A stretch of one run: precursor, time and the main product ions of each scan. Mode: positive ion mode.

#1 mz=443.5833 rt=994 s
261.0947	100
425.3384	39
399.1604	32
397.1456	29
356.3506	20
351.1166	19
385.2726	17
317.1061	16
425.1128	15
309.2555	15
271.0546	15
427.2290	14
315.0836	13
262.1108	13
407.4047	13
398.3033	13
217.0692	12
185.0693	12
231.1738	12
371.1593	11
340.2410	11
325.2051	11
288.1468	11
218.1155	10
426.3005	10
441.3181	10
341.7097	10
237.0482	10

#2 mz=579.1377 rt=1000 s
577.4285	100
521.3904	55
447.2638	44
405.1655	26
247.2408	24
406.1742	23
523.1304	22
324.3793	22
533.3223	21
535.2896	20
505.2996	17
331.2355	17
496.2715	17
323.3469	16
509.2079	16
297.0410	16
296.2093	16
379.2083	15
527.4443	15
517.2716	15
257.2857	14
531.3223	14
433.0670	14
563.6167	14
562.2838	13
497.4894	13
560.2714	13
419.1100	12

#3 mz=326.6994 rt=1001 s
186.2283	100
187.2181	10
184.1911	7

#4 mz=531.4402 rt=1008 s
349.1663	100
515.3171	63
529.3436	57
487.3171	44
485.2329	39
484.2675	27
473.2024	27
489.2339	23
511.3831	23
350.1676	19
483.3389	19
514.2653	17
486.3092	16
512.1471	16
471.2894	15
485.4723	14
411.3997	13
239.2051	13
512.3108	12
513.1856	12
469.2108	12
403.1336	11
475.1609	11
316.1758	11
491.3025	10
479.3474	10
472.2003	10
516.2476	10

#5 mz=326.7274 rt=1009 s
186.2170	100

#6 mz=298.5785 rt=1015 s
148.0843	100
170.1468	82
111.1436	78
281.0216	72
279.0222	65
237.1472	51
201.1152	51
213.9905	50
242.0842	40
252.9865	38
280.0844	28
180.1146	28
137.1142	26
256.2717	26
278.2402	24
282.2082	23
110.0700	22
186.2399	20
249.2711	19
270.2703	16
281.2546	15
219.1458	12

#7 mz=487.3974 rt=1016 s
445.2361	100
305.1318	88
441.2496	39
485.3238	31
429.2886	30
315.0608	25
442.2818	20
446.2104	18
469.3428	17
431.3715	16
468.3261	16
367.3176	15
467.3969	14
201.1862	14
425.3901	11
443.2092	10
306.0544	10
371.1359	9
265.0873	9
428.2367	9
427.3962	9
268.9398	9
359.2544	8
399.1787	8
291.1103	7
359.0223	7
214.2090	7
361.2971	7

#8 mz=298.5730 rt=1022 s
279.1409	100
155.0539	66
251.0268	62
237.1153	52
269.1155	51
280.0826	50
197.0841	46
168.0532	44
253.1781	34
268.3058	28
187.1153	27
252.0209	26
239.2094	26
137.1156	25
256.2404	22
133.1775	20
146.8969	16
240.1783	16
280.2405	14
184.0533	13
139.1471	11
268.0509	10
255.2713	9
264.1740	4

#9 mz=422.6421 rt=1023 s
336.2372	100
337.2241	29
148.1181	15
322.2840	12
377.2878	10
350.1995	10
351.2928	9
296.2675	6
134.1568	6
195.0844	5
323.2367	4
321.1455	4

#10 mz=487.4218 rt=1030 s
445.2594	100
305.1105	68
429.3334	38
485.3121	20
441.2175	18
471.3902	14
315.1851	14
345.1086	13
431.2172	13
443.2741	13
469.3566	12
446.1707	10
265.2148	9
367.2944	9
442.2193	9
191.0734	9
427.1599	9
437.3849	8
162.1154	8
264.1642	8
276.0226	8
468.1767	7
359.2338	7
319.1756	6
256.1940	6
444.6681	6
347.8034	6
300.3343	6

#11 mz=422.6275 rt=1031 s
336.2641	100
195.0877	48
377.2119	31
337.2506	26
321.0727	22
134.1344	15
350.2727	13
322.2146	12
375.1844	9
296.2651	9
202.9640	8
405.3058	8
341.3187	7
148.1245	6
338.2289	5
146.9647	5
239.1269	5
364.1826	5
361.2939	5
196.1747	4
376.7592	4
221.0159	4

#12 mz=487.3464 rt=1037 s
305.1169	100
445.2438	76
429.3001	38
485.2707	32
443.2924	24
446.3941	24
371.1964	22
345.2094	22
471.3479	21
441.1586	20
161.1009	17
412.0584	17
387.2594	17
468.2997	15
442.2555	14
447.4171	14
203.1363	13
314.8630	13
467.2963	12
177.0820	12
312.2814	12
338.3344	11
439.3366	11
306.1415	11
244.2001	11
275.0881	11
378.3718	11
360.1979	10

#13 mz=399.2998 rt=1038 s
299.1213	100
311.2564	83
199.0153	75
341.3961	70
382.3193	65
256.2438	64
296.1606	55
212.0885	53
217.1151	52
281.2238	52
284.2934	49
353.0706	49
381.2839	48
300.0165	47
327.3413	45
159.1040	42
380.4452	41
397.2102	38
335.4105	38
229.2400	34
253.1418	33
240.2031	32
210.9749	31
355.1106	31
379.2258	30
139.9904	30
314.2166	29
147.1131	29

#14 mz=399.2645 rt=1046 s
299.0824	100
253.2079	67
199.0271	65
339.1317	63
311.3087	59
314.1695	55
380.1769	43
397.3435	35
383.3052	35
382.3719	34
381.3100	33
324.3968	29
327.1870	29
340.4183	28
135.0219	28
379.1096	27
217.0528	26
296.3168	22
179.0536	21
256.2379	21
142.9250	21
335.0790	21
375.0203	21
207.1332	20
157.0207	20
271.1208	19
353.1372	19
380.4532	19

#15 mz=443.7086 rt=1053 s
261.1460	100
399.2219	54
385.2494	36
226.8925	31
198.1583	28
329.1734	28
306.8885	28
383.1119	26
287.1470	24
403.1713	24
425.0976	22
309.1921	21
311.2192	21
427.3220	20
424.2091	19
367.3556	19
429.8343	17
389.3116	17
426.2718	17
425.3818	17
295.0547	16
394.7092	16
300.1359	16
270.9985	15
396.3145	15
342.1044	14
397.2268	14
358.1840	14

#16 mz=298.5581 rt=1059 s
280.0460	100
271.0218	60
213.9904	48
236.9281	47
256.1465	38
283.3031	37
270.2101	37
276.8969	37
250.8017	34
281.0046	33
254.1154	32
151.1779	31
252.7401	29
233.1467	27
263.0846	23
269.7404	22
183.1153	22
121.1404	21
211.0840	18
267.2090	18
238.2092	17
276.2320	17
243.1152	14
252.8936	14
170.9903	14
165.0846	13
254.9276	13

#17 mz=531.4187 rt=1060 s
349.1559	100
473.2899	87
510.8068	65
489.1970	51
485.3544	48
515.2501	44
529.3502	43
513.2333	43
350.1458	36
487.3129	34
514.3628	34
411.3052	34
484.3314	30
434.3275	28
513.4775	28
482.3322	27
512.3083	24
485.7367	23
484.9740	23
517.0038	23
468.7719	22
470.3913	22
513.9356	21
452.3902	21
462.7321	21
249.0460	20
512.5636	20
337.2404	20

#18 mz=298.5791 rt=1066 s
270.0848	100
278.8721	72
275.0612	65
245.1156	56
111.0841	55
181.1467	54
141.9908	53
123.1156	47
296.2421	40
252.7406	38
195.0531	36
275.7467	35
256.8654	29
252.9984	29
196.0529	28
167.0534	28

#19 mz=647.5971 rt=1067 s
441.2796	100
591.3631	56
385.2021	39
442.2594	30
329.1391	19
347.1301	17
291.0986	16
592.3180	13
535.2859	12
235.0536	11
386.2193	10
423.2859	7
403.1334	6
273.0415	6
479.2832	5
603.2678	5
330.1413	4
593.4165	4
627.5077	4

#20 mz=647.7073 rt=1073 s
441.2814	100
591.3323	50
385.2122	46
442.2492	24
592.3036	22
329.1539	21
347.1605	21
291.0898	16
535.3019	12
235.0454	12
386.1802	10
423.1879	10
330.2963	6
628.0342	5
273.0983	5
625.4838	4
403.2569	4
311.1262	4
479.2152	4

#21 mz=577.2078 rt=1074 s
575.3567	100
559.4552	13
531.2905	10
526.7948	10
477.1731	10
553.3253	10
559.2466	9
558.4655	9
444.0532	9
560.1873	9
556.3982	9
550.6347	9
313.1718	8
476.1726	8
516.3214	8
557.1617	8
565.7205	8
364.3878	8
265.2119	8
479.1859	7
507.2119	7
573.9281	7
545.1972	7
478.2150	7
574.3372	7
531.6719	6
555.3315	6
319.1415	6

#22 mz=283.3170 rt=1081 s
184.0405	100
201.9863	52
203.0033	17
211.7811	11
247.2306	10
219.8619	10
265.1719	9
220.2198	9
220.8392	5
259.8485	5
203.8120	4
241.9027	4
206.1322	4

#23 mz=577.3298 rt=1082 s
575.3401	100
326.2338	19
559.2812	19
534.5935	17
319.2956	16
557.4956	16
575.0770	14
313.3061	13
555.1791	13
568.1514	13
541.8276	12
269.1189	12
397.1797	12
476.9785	12
575.7534	11
559.8870	11
567.0953	11
245.1255	11
503.5632	11
496.9541	11
558.5846	10
310.2908	10
277.2419	10
517.5891	10
547.1978	10
570.0762	9
375.9280	9
405.1786	9

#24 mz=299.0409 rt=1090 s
280.1171	100
283.9338	99
185.9649	74
280.9766	62
275.8559	55
273.8412	50
279.0836	48
254.9284	43
218.9994	38
187.0185	38
296.9486	34
278.8362	24
274.7449	23
220.1534	22
265.1780	22
215.8342	19
296.0537	18
284.3099	18
180.0304	18
199.1120	18

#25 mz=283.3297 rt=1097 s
184.0396	100
201.9657	85
247.2187	48
241.7756	44
265.2676	38
219.9225	22
261.9395	21
203.0183	17
259.8460	16
220.9375	16
221.2346	15
260.8215	12
220.1379	12
211.8799	11
264.2419	10
263.9583	10
248.1759	9
222.9447	9
205.2057	9
270.9197	8
133.0956	8
260.3173	8
261.1422	8
145.0555	7
262.9982	7

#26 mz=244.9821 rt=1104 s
172.9935	100
184.0344	23
201.8987	11
220.9987	9
171.0157	8
120.1426	8
219.9934	7
203.0912	7
201.1369	7
200.0638	6
216.9107	6
227.0499	5
225.8876	5
212.1698	5
199.0257	5
171.9359	5
203.9479	4

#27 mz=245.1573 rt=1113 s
173.0060	100
201.9477	23
184.0020	20
219.8696	11
216.9224	10
203.0236	10
200.9055	7
222.0439	7
171.0471	6
217.1448	5
120.1235	5
227.0900	5
225.9808	5
162.9647	5
229.0639	4
225.1082	4
215.0349	4

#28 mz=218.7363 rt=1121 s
173.0110	100
176.9428	30
201.9348	19
201.0377	13
199.9284	8
170.8779	8
177.8907	8
210.8666	8
198.9988	7
175.9908	7
186.8968	5
203.9587	5
157.0219	5
127.0218	5

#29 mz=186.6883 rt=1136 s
143.9438	100
141.0128	80
155.0211	64
158.9479	60
161.9461	45
163.9481	31
143.0357	21
167.9903	20
180.8967	18
140.0097	17
114.9692	16
136.0381	16
170.0083	15

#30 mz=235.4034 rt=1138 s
206.9624	100
159.1061	79
189.0793	79
191.1278	74
219.0332	72
189.9436	66
217.0051	61
157.1157	55
203.0779	46
193.1350	44
175.0784	43
147.1632	37
161.1405	30
208.9242	29
205.9755	24
203.9348	22
176.1549	21
217.9816	21
151.0982	20
121.0535	20
185.1143	19
215.1265	19
211.8708	18
179.1278	17
177.0421	17
216.0464	16
135.0623	16
135.8986	15

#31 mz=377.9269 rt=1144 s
171.0953	100
253.1610	88
159.0859	55
251.1302	54
197.1148	39
157.1007	35
309.1833	31
307.1824	29
295.2462	28
293.1459	26
239.1331	23
183.1363	20
281.2297	16
199.1410	15
283.1909	14
158.1126	14
255.2198	13
355.8057	13
195.1108	12
185.0714	12
211.0890	12
145.0633	11
169.0934	11
142.0669	11
213.1133	11
323.2807	11
358.2035	10
241.1487	10

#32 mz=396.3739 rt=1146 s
363.2806	100
271.1509	81
337.3079	57
253.1573	55
378.2604	54
269.1982	44
252.1068	29
364.3347	26
377.2197	26
338.2547	26
171.1055	22
311.3005	21
217.1280	19
251.2074	18
379.2850	18
241.1338	17
379.7975	16
364.0502	16
377.9667	15
226.1965	14
310.1234	13
272.1426	11
377.3815	10
253.9385	10
382.2267	9
335.2847	9
335.8887	9
276.9225	9

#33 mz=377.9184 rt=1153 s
171.0862	100
253.1539	85
309.2581	81
251.1424	78
157.0914	60
159.0711	58
295.1448	40
211.1502	32
143.1143	25
252.2010	25
197.1608	25
225.1442	23
145.0829	22
185.1117	22
283.2026	22
358.2046	20
281.1931	20
199.0146	19
293.1477	18
285.1606	18
255.2021	18
250.1161	17
133.0457	17
213.1398	17
298.0220	16
318.9208	16
335.7375	15
360.8359	14

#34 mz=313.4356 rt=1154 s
109.1025	100
311.3096	67
289.7403	66
238.8972	43
123.1164	40
151.1676	39
258.2258	36
307.7727	36
290.0598	33
125.0841	30
303.0538	29
283.8057	26
220.9908	22
308.7729	21
257.0394	21
135.0220	20
204.9903	20
288.9009	20
172.9944	20
296.8051	19
256.1782	18
139.0194	18
189.1157	17
130.1430	16
199.1156	16
251.0232	15
237.0853	15

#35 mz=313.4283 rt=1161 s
283.8586	100
299.9163	58
257.0682	54
101.0693	49
272.0219	41
288.8655	29
179.9906	29
296.2884	24
151.1157	24
273.7718	21
277.2407	21
277.8964	16
243.9594	16
280.0213	15
311.8654	15

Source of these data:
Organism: Fungi
MS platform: amaZon X
Preparation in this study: Crude extracts of fungal strains in pure culture analysed by UPLC-ESI-MS/MS on an amaZon X ion trap.
Study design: Crude extracts of many fungal strains isolated from plant root endosphere were profiled by UPLC-ESI-MS/MS for chemotaxonomy. Each run is a different strain in pure culture.
Material: crude extract of pure fungal culture
Method: UPLC-ESI-MS/MS, amaZon X
Setting: root endosphere isolate
Project: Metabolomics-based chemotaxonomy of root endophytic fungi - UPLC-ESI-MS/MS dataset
